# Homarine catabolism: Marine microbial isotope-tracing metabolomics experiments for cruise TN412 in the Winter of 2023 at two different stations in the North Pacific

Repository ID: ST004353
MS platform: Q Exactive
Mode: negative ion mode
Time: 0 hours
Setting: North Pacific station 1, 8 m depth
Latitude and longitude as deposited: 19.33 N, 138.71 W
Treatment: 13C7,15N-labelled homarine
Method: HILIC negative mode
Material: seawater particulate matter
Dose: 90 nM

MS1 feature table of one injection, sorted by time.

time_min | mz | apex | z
22.00 | 134.035 | 9.9e4 | -
22.00 | 123.055 | 7.4e4 | -
22.00 | 131.035 | 7.0e4 | -
22.00 | 90.009 | 5.5e4 | -
22.00 | 96.008 | 4.0e4 | -
22.00 | 111.019 | 3.9e4 | -
22.00 | 283.629 | 3.9e4 | -
22.00 | 97.040 | 3.4e4 | -
22.00 | 322.919 | 2.7e4 | -
22.00 | 99.044 | 2.0e4 | -
22.02 | 182.955 | 3.2e4 | -
22.02 | 87.019 | 2.9e4 | -
22.02 | 256.236 | 2.5e4 | -
22.04 | 111.055 | 2.3e4 | -
22.05 | 135.035 | 3.3e4 | -
22.07 | 61.027 | 6.9e4 | -
22.08 | 338.895 | 2.5e4 | -
22.13 | 212.950 | 3.7e4 | -
22.15 | 250.948 | 3.8e4 | -
22.15 | 141.965 | 3.2e4 | -
22.16 | 61.027 | 6.7e4 | -
22.16 | 172.970 | 6.2e4 | -
22.16 | 117.018 | 2.7e4 | -
22.19 | 121.040 | 5.0e4 | -
22.21 | 212.876 | 3.3e4 | -
22.21 | 304.921 | 2.4e4 | -
22.21 | 228.070 | 2.3e4 | -
22.22 | 256.236 | 3.2e4 | -
22.22 | 134.985 | 3.2e4 | -
22.22 | 136.948 | 2.9e4 | -
22.24 | 139.937 | 3.0e4 | -
22.24 | 238.892 | 2.6e4 | -
22.24 | 91.039 | 2.2e4 | -
22.26 | 134.035 | 7.5e4 | -
22.26 | 65.997 | 4.9e4 | -
22.26 | 133.051 | 4.3e4 | -
22.26 | 111.055 | 4.2e4 | -
22.26 | 137.035 | 4.1e4 | -
22.26 | 215.010 | 3.4e4 | -
22.27 | 214.080 | 1.4e5 | -
22.27 | 61.036 | 7.4e4 | -
22.27 | 99.019 | 4.2e4 | -
22.27 | 194.952 | 3.5e4 | -
22.27 | 107.049 | 3.2e4 | -
22.27 | 284.268 | 2.5e4 | -
22.27 | 100.039 | 2.4e4 | -
22.29 | 61.002 | 1.6e5 | -
22.29 | 61.004 | 5.4e4 | -
22.29 | 156.939 | 3.4e4 | -
22.29 | 99.925 | 3.0e4 | -
22.32 | 157.051 | 4.5e4 | -
22.32 | 200.911 | 3.1e4 | -
22.33 | 141.001 | 9.9e4 | -
22.33 | 145.051 | 8.7e4 | -
22.33 | 122.035 | 8.3e4 | -
22.33 | 150.067 | 4.8e4 | -
22.33 | 125.035 | 4.2e4 | -
22.33 | 138.066 | 3.7e4 | -
22.33 | 159.067 | 2.9e4 | -
22.35 | 91.029 | 1.9e5 | -
22.35 | 132.056 | 1.6e5 | -
22.35 | 136.051 | 1.1e5 | -
22.35 | 121.051 | 7.3e4 | -
22.35 | 191.975 | 4.0e4 | -
22.35 | 115.003 | 2.2e4 | -
22.37 | 105.045 | 9.8e4 | -
22.37 | 82.029 | 9.7e4 | -
22.37 | 148.051 | 9.2e4 | -
22.37 | 163.062 | 7.3e4 | -
22.37 | 61.027 | 5.7e4 | -
22.37 | 123.055 | 5.6e4 | -
22.37 | 90.009 | 4.8e4 | -
22.37 | 171.067 | 4.8e4 | -
22.37 | 175.062 | 3.7e4 | -
22.37 | 182.955 | 2.8e4 | -
22.37 | 149.046 | 2.5e4 | -
22.37 | 96.008 | 2.2e4 | -
22.38 | 61.017 | 1.6e5 | -
22.38 | 124.051 | 4.9e4 | -
22.38 | 199.170 | 4.2e4 | -
22.38 | 211.912 | 2.4e4 | -
22.43 | 61.027 | 6.3e4 | -
22.43 | 98.966 | 3.1e4 | -
22.46 | 148.112 | 4.1e4 | -
22.48 | 61.004 | 5.0e4 | -
22.48 | 134.985 | 2.5e4 | -
22.49 | 107.049 | 4.2e4 | -
22.49 | 117.018 | 3.8e4 | -
22.49 | 264.928 | 2.9e4 | -
22.49 | 116.958 | 2.2e4 | -
22.51 | 192.963 | 4.3e4 | -
22.52 | 337.907 | 3.9e4 | -
22.52 | 149.962 | 3.4e4 | -
22.52 | 256.236 | 2.8e4 | -
22.55 | 123.981 | 1.8e4 | -
22.57 | 139.937 | 3.0e4 | -
22.59 | 136.948 | 2.9e4 | -
22.62 | 113.035 | 4.2e4 | -
22.62 | 141.966 | 3.7e4 | -
22.62 | 95.979 | 3.0e4 | -
22.65 | 80.916 | 2.1e5 | -
22.65 | 194.906 | 1.0e5 | -
22.65 | 118.941 | 9.2e4 | -
22.65 | 61.027 | 7.4e4 | -
22.65 | 90.009 | 4.8e4 | -
22.65 | 114.933 | 4.4e4 | -
22.65 | 211.278 | 4.1e4 | -
22.65 | 181.958 | 3.5e4 | -
22.65 | 238.892 | 3.1e4 | -
22.66 | 68.013 | 2.2e5 | -
22.66 | 92.024 | 1.6e5 | -
22.66 | 134.035 | 1.2e5 | -
22.66 | 122.035 | 1.1e5 | -
22.66 | 107.024 | 9.8e4 | -
22.66 | 141.001 | 9.8e4 | -
22.66 | 108.019 | 7.2e4 | -
22.66 | 159.067 | 5.2e4 | -
22.66 | 189.078 | 4.2e4 | -
22.66 | 99.019 | 4.0e4 | -
22.66 | 111.055 | 4.0e4 | -
22.66 | 71.013 | 4.0e4 | -
22.66 | 149.046 | 3.7e4 | -
22.66 | 169.098 | 3.7e4 | -
22.66 | 113.060 | 2.8e4 | -
22.68 | 134.981 | 9.8e4 | -
22.68 | 283.630 | 3.8e4 | -
22.68 | 61.008 | 3.7e4 | -
22.70 | 93.017 | 2.7e4 | -
22.71 | 61.004 | 6.4e4 | -
22.71 | 322.919 | 3.9e4 | -
22.71 | 112.998 | 2.4e4 | -
22.74 | 61.017 | 9.4e4 | -
22.76 | 82.960 | 3.5e4 | -
22.77 | 123.982 | 2.2e4 | -
22.81 | 149.962 | 2.0e4 | -
22.82 | 157.011 | 4.0e4 | -
22.84 | 208.941 | 3.2e4 | -
22.85 | 192.972 | 4.1e4 | -
22.88 | 168.961 | 6.8e4 | -
22.88 | 154.959 | 5.9e4 | -
22.90 | 61.115 | 2.0e5 | -
22.90 | 118.008 | 9.2e4 | -
22.90 | 211.278 | 4.3e4 | -
22.90 | 212.876 | 4.1e4 | -
22.90 | 199.170 | 3.8e4 | -
22.90 | 143.070 | 3.2e4 | -
22.92 | 188.954 | 7.0e4 | -
22.93 | 156.908 | 9.8e4 | -
22.93 | 146.024 | 3.6e4 | -
22.95 | 66.009 | 2.3e5 | -
22.95 | 131.035 | 2.3e5 | -
22.95 | 150.067 | 2.2e5 | -
22.95 | 118.040 | 2.1e5 | -
22.95 | 130.040 | 2.1e5 | -
22.95 | 124.051 | 2.1e5 | -
22.95 | 175.062 | 1.9e5 | -
22.95 | 159.067 | 1.6e5 | -
22.95 | 61.017 | 1.5e5 | -
22.95 | 138.066 | 1.4e5 | -
22.95 | 162.067 | 1.4e5 | -
22.95 | 171.067 | 1.3e5 | -
22.95 | 160.051 | 1.2e5 | -
22.95 | 166.062 | 1.2e5 | -
22.95 | 67.029 | 1.2e5 | -
22.95 | 123.019 | 1.1e5 | -
22.95 | 150.030 | 1.1e5 | -
22.95 | 161.046 | 1.1e5 | -
22.95 | 147.067 | 1.1e5 | -
22.95 | 138.030 | 1.0e5 | -
22.95 | 144.056 | 1.0e5 | -
22.95 | 109.941 | 9.9e4 | -
22.95 | 137.046 | 7.7e4 | -
22.95 | 146.072 | 6.9e4 | -
22.95 | 94.004 | 6.8e4 | -
22.95 | 216.089 | 6.1e4 | -
22.95 | 205.073 | 5.9e4 | -
22.95 | 149.035 | 5.5e4 | -
22.95 | 203.057 | 5.3e4 | -
22.95 | 176.046 | 5.3e4 | -
22.95 | 119.060 | 4.7e4 | -
22.95 | 228.089 | 4.7e4 | -
22.95 | 72.992 | 4.4e4 | -
22.95 | 134.985 | 4.1e4 | -
22.95 | 151.062 | 3.9e4 | -
22.95 | 115.029 | 3.6e4 | -
22.95 | 141.066 | 3.5e4 | -
22.96 | 121.051 | 2.2e5 | -
22.96 | 123.055 | 2.0e5 | -
22.96 | 137.035 | 1.9e5 | -
22.96 | 99.019 | 1.8e5 | -
22.96 | 111.019 | 1.8e5 | -
22.96 | 111.055 | 1.7e5 | -
22.96 | 82.040 | 1.6e5 | -
22.96 | 152.046 | 1.4e5 | -
22.96 | 189.078 | 1.3e5 | -
22.96 | 127.050 | 1.1e5 | -
22.96 | 114.019 | 1.1e5 | -
22.96 | 173.046 | 9.3e4 | -
22.96 | 134.072 | 8.7e4 | -
22.96 | 172.062 | 8.4e4 | -
22.96 | 191.057 | 8.3e4 | -
22.96 | 135.030 | 8.1e4 | -
22.96 | 186.078 | 6.7e4 | -
22.96 | 100.003 | 5.8e4 | -
22.96 | 117.019 | 5.8e4 | -
22.96 | 190.073 | 5.4e4 | -
22.96 | 173.083 | 5.1e4 | -
22.96 | 164.082 | 5.0e4 | -
22.96 | 129.030 | 4.5e4 | -
22.96 | 165.078 | 4.5e4 | -
22.96 | 155.046 | 4.3e4 | -
22.96 | 115.014 | 4.3e4 | -
22.96 | 212.018 | 4.1e4 | -
22.96 | 180.077 | 4.0e4 | -
22.96 | 226.880 | 3.8e4 | -
22.96 | 181.073 | 3.7e4 | -
22.96 | 207.089 | 3.7e4 | -
22.96 | 122.071 | 3.6e4 | -
22.96 | 218.068 | 3.5e4 | -
22.96 | 172.051 | 3.5e4 | -
22.96 | 156.939 | 3.1e4 | -
22.96 | 158.908 | 2.8e4 | -
22.98 | 61.018 | 9.8e4 | -
22.98 | 160.062 | 4.7e4 | -
22.98 | 154.972 | 4.2e4 | -
22.98 | 167.057 | 3.8e4 | -
22.98 | 160.909 | 2.8e4 | -
22.99 | 61.027 | 6.6e4 | -
22.99 | 96.056 | 6.0e4 | -
22.99 | 283.630 | 4.0e4 | -
22.99 | 157.011 | 4.0e4 | -
23.01 | 108.019 | 2.3e5 | -
23.01 | 133.051 | 1.6e5 | -
23.01 | 69.008 | 1.6e5 | -
23.01 | 107.043 | 1.5e5 | -
23.01 | 140.046 | 1.4e5 | -
23.01 | 139.050 | 1.3e5 | -
23.01 | 151.051 | 8.3e4 | -
23.01 | 85.040 | 6.5e4 | -
23.01 | 193.073 | 6.2e4 | -
23.01 | 174.965 | 5.6e4 | -
23.01 | 76.003 | 5.6e4 | -
23.01 | 182.057 | 5.1e4 | -
23.01 | 208.950 | 4.0e4 | -
23.01 | 212.950 | 3.9e4 | -
23.01 | 123.030 | 3.6e4 | -
23.01 | 109.003 | 3.2e4 | -
23.01 | 232.084 | 2.9e4 | -
23.03 | 97.040 | 2.2e5 | -
23.03 | 93.008 | 1.9e5 | -
23.03 | 157.051 | 1.8e5 | -
23.03 | 119.024 | 1.5e5 | -
23.03 | 149.046 | 1.4e5 | -
23.03 | 84.019 | 1.2e5 | -
23.03 | 164.046 | 1.2e5 | -
23.03 | 98.035 | 1.1e5 | -
23.03 | 146.035 | 1.1e5 | -
23.03 | 177.078 | 1.1e5 | -
23.03 | 116.024 | 1.0e5 | -
23.03 | 133.040 | 1.0e5 | -
23.03 | 178.062 | 9.4e4 | -
23.03 | 89.013 | 8.1e4 | -
23.03 | 135.056 | 7.9e4 | -
23.03 | 120.019 | 7.5e4 | -
23.03 | 76.987 | 7.2e4 | -
23.03 | 104.024 | 6.4e4 | -
23.03 | 154.062 | 5.7e4 | -
23.03 | 108.056 | 5.7e4 | -
23.03 | 174.067 | 5.2e4 | -
23.03 | 165.041 | 4.5e4 | -
23.03 | 79.029 | 4.1e4 | -
23.03 | 93.045 | 3.9e4 | -
23.03 | 203.093 | 3.6e4 | -
23.03 | 127.014 | 3.5e4 | -
23.03 | 222.930 | 3.5e4 | -
23.04 | 90.009 | 1.4e5 | -
23.04 | 214.081 | 1.4e5 | -
23.04 | 187.062 | 1.1e5 | -
23.04 | 202.073 | 7.1e4 | -
23.04 | 135.019 | 5.0e4 | -
23.04 | 190.062 | 4.7e4 | -
23.04 | 135.067 | 4.6e4 | -
23.04 | 198.078 | 3.9e4 | -
23.04 | 143.035 | 3.4e4 | -
23.06 | 148.961 | 2.3e5 | -
23.06 | 134.981 | 1.2e5 | -
23.06 | 206.952 | 1.0e5 | -
23.06 | 134.972 | 5.9e4 | -
23.06 | 250.948 | 4.8e4 | -
23.06 | 132.019 | 4.2e4 | -
23.06 | 143.071 | 3.5e4 | -
23.06 | 114.933 | 3.5e4 | -
23.07 | 257.948 | 3.5e4 | -
23.07 | 123.984 | 3.1e4 | -
23.09 | 246.930 | 1.6e5 | -
23.09 | 80.916 | 9.9e4 | -
23.10 | 211.278 | 3.6e4 | -
23.12 | 322.919 | 4.7e4 | -
23.12 | 174.941 | 4.1e4 | -
23.12 | 245.914 | 3.4e4 | -
23.12 | 208.941 | 3.3e4 | -
23.13 | 111.936 | 3.3e4 | -
23.15 | 190.974 | 1.2e5 | -
23.15 | 192.963 | 8.2e4 | -
23.15 | 149.962 | 3.5e4 | -
23.15 | 113.060 | 2.9e4 | -
23.17 | 256.947 | 6.6e4 | -
23.17 | 174.067 | 3.2e4 | -
23.18 | 208.950 | 3.6e4 | -
23.18 | 207.953 | 3.1e4 | -
23.20 | 152.983 | 1.6e5 | -
23.21 | 61.004 | 8.2e4 | -
23.21 | 174.974 | 6.1e4 | -
23.21 | 150.959 | 4.5e4 | -
23.21 | 239.949 | 3.1e4 | -
23.21 | 156.939 | 2.8e4 | -
23.21 | 257.922 | 2.6e4 | -
23.23 | 96.969 | 1.3e5 | -
23.23 | 133.984 | 1.1e5 | -
23.23 | 198.956 | 6.8e4 | -
23.23 | 173.977 | 4.7e4 | -
23.23 | 304.920 | 2.3e4 | -
23.24 | 214.934 | 5.6e4 | -
23.24 | 203.929 | 3.6e4 | -
23.24 | 211.278 | 3.4e4 | -
23.24 | 84.027 | 3.2e4 | -
23.26 | 129.091 | 1.2e5 | -
23.26 | 272.925 | 5.7e4 | -
23.26 | 191.975 | 5.6e4 | -
23.28 | 75.993 | 1.7e5 | -
23.28 | 95.979 | 2.6e4 | -
23.28 | 238.892 | 2.0e4 | -
23.29 | 94.963 | 2.4e4 | -
23.31 | 192.972 | 5.2e4 | -
23.31 | 146.024 | 3.9e4 | -
23.31 | 230.967 | 3.4e4 | -
23.32 | 76.990 | 1.9e5 | -
23.32 | 117.091 | 4.2e4 | -
23.32 | 169.098 | 3.5e4 | -
23.32 | 123.982 | 2.5e4 | -
23.37 | 61.002 | 1.9e5 | -
23.39 | 158.035 | 4.5e4 | -
23.39 | 228.089 | 3.7e4 | -
23.39 | 240.946 | 2.8e4 | -
23.40 | 110.035 | 2.2e5 | -
23.40 | 172.976 | 1.5e5 | -
23.40 | 117.019 | 5.1e4 | -
23.40 | 184.062 | 3.6e4 | -
23.40 | 191.093 | 2.9e4 | -
23.40 | 112.051 | 2.8e4 | -
23.42 | 180.077 | 5.2e4 | -
23.42 | 190.062 | 4.1e4 | -
23.42 | 283.630 | 3.9e4 | -
23.42 | 124.014 | 3.7e4 | -
23.42 | 117.045 | 3.1e4 | -
23.43 | 142.040 | 3.6e4 | -
23.43 | 204.089 | 3.6e4 | -
23.43 | 174.078 | 3.4e4 | -
23.43 | 147.056 | 3.2e4 | -
23.43 | 230.068 | 3.1e4 | -
23.43 | 108.039 | 3.0e4 | -
23.43 | 238.892 | 2.9e4 | -
23.45 | 168.077 | 4.1e4 | -
23.45 | 112.998 | 3.0e4 | -
23.46 | 142.962 | 5.2e4 | -
23.46 | 78.958 | 5.0e4 | -
23.48 | 61.037 | 3.8e4 | -
23.48 | 157.011 | 3.7e4 | -
23.48 | 172.051 | 3.4e4 | -
23.48 | 164.057 | 2.7e4 | -
23.50 | 152.983 | 1.7e5 | -
23.50 | 61.017 | 1.4e5 | -
23.50 | 280.906 | 6.9e4 | -
23.50 | 265.911 | 4.8e4 | -
23.50 | 221.068 | 4.1e4 | -
23.50 | 192.976 | 4.0e4 | -
23.50 | 143.035 | 3.7e4 | -
23.53 | 113.023 | 4.2e4 | -
23.57 | 238.949 | 8.4e4 | -
23.57 | 176.942 | 2.9e4 | -
23.59 | 74.990 | 3.0e4 | -
23.59 | 114.933 | 2.8e4 | -
23.64 | 199.062 | 5.3e4 | -
23.64 | 246.100 | 4.4e4 | -
23.64 | 148.112 | 3.5e4 | -
23.65 | 120.971 | 1.7e5 | -
23.65 | 248.922 | 9.2e4 | -
23.65 | 182.955 | 4.4e4 | -
23.65 | 61.010 | 3.7e4 | -
23.65 | 84.044 | 3.5e4 | -
23.67 | 304.921 | 6.8e4 | -
23.67 | 266.929 | 4.1e4 | -
23.68 | 120.019 | 2.1e5 | -
23.68 | 157.051 | 1.6e5 | -
23.68 | 147.067 | 1.4e5 | -
23.68 | 108.056 | 1.1e5 | -
23.68 | 181.073 | 7.3e4 | -
23.68 | 256.911 | 7.3e4 | -
23.68 | 135.067 | 6.6e4 | -
23.68 | 160.062 | 6.6e4 | -
